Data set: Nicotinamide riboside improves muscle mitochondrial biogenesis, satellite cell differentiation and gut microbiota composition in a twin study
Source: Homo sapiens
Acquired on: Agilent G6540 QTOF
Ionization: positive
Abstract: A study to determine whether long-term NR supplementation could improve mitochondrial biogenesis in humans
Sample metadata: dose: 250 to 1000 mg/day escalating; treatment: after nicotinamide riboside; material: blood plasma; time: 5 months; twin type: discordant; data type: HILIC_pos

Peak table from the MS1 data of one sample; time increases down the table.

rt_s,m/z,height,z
276,290.285,3.8e2,-
276,145.074,3.8e2,-
277,266.223,6.8e2,-
277,180.048,6.2e2,-
277,145.098,5.0e2,-
277,358.091,4.9e2,-
277,130.050,7.2e2,-
277,322.284,5.6e2,-
277,229.197,5.2e2,-
277,237.170,4.9e2,-
277,408.180,4.8e2,-
277,280.240,4.5e2,-
278,382.379,1.1e3,-
278,230.156,9.3e2,-
278,707.489,8.5e2,1
278,176.140,4.9e2,-
279,158.067,1.3e3,-
279,430.164,5.3e2,-
279,109.075,4.5e2,-
279,80.948,8.5e2,-
279,239.148,8.4e2,-
279,316.322,4.9e2,-
279,171.149,4.4e2,-
279,234.222,4.2e2,-
280,527.435,8.6e2,-
280,378.324,6.4e2,-
280,222.113,6.2e2,-
280,272.232,4.2e2,-
280,224.129,1.3e3,-
280,250.178,6.1e2,-
281,173.079,1.7e3,-
281,559.517,5.0e2,-
281,571.463,4.0e2,-
282,1553.209,6.1e2,-
282,1009.309,5.7e2,-
282,160.038,4.8e2,-
282,941.316,4.0e2,-
282,304.101,1.2e3,-
282,399.310,1.0e3,-
282,65.019,9.3e2,-
282,457.349,6.4e2,-
282,668.870,5.3e2,-
283,132.004,2.2e3,-
283,282.120,2.1e3,-
283,1587.201,6.3e2,-
283,531.384,5.1e2,-
283,575.414,5.0e2,-
284,635.879,1.0e3,1
284,54.925,5.7e2,-
284,473.344,4.3e2,-
285,499.905,8.1e2,-
285,487.361,6.8e2,1
285,1145.279,6.6e2,-
285,160.969,5.8e2,-
285,500.906,5.4e2,-
285,77.069,5.0e2,-
285,400.313,4.6e2,-
285,1520.713,4.3e2,-
285,65.605,4.1e2,-
285,619.438,3.9e2,-
285,1076.793,1.2e3,-
285,443.334,1.2e3,-
285,567.892,1.1e3,1
285,1519.224,7.7e2,-
285,1451.229,7.6e2,-
285,1349.244,7.1e2,-
285,385.292,6.5e2,-
285,141.069,4.5e2,-
285,1180.784,4.5e2,-
285,89.288,4.1e2,-
285,317.194,4.0e2,-
286,429.317,8.1e2,-
286,804.845,7.2e2,-
286,1315.249,6.2e2,-
286,1247.266,5.6e2,-
286,1485.223,4.8e2,-
286,1586.699,2.3e3,1
286,1144.781,1.4e3,-
286,399.307,1.3e3,-
286,1484.716,9.8e2,-
286,413.323,8.0e2,-
286,1043.302,6.1e2,2
286,1316.750,6.0e2,-
286,369.298,5.9e2,-
286,1383.238,5.7e2,-
286,1281.258,5.5e2,-
286,1044.802,5.4e2,-
286,259.152,5.3e2,-
286,55.074,4.5e2,-
286,1349.745,3.9e2,-
287,1518.711,2.2e3,-
287,140.068,1.6e3,-
287,1280.755,1.4e3,-
287,1212.768,1.3e3,-
287,1552.704,1.1e3,-
287,872.832,1.0e3,-
287,1213.266,7.9e2,-
287,1111.287,6.2e2,2
287,1451.211,5.8e2,-
287,975.317,4.9e2,-
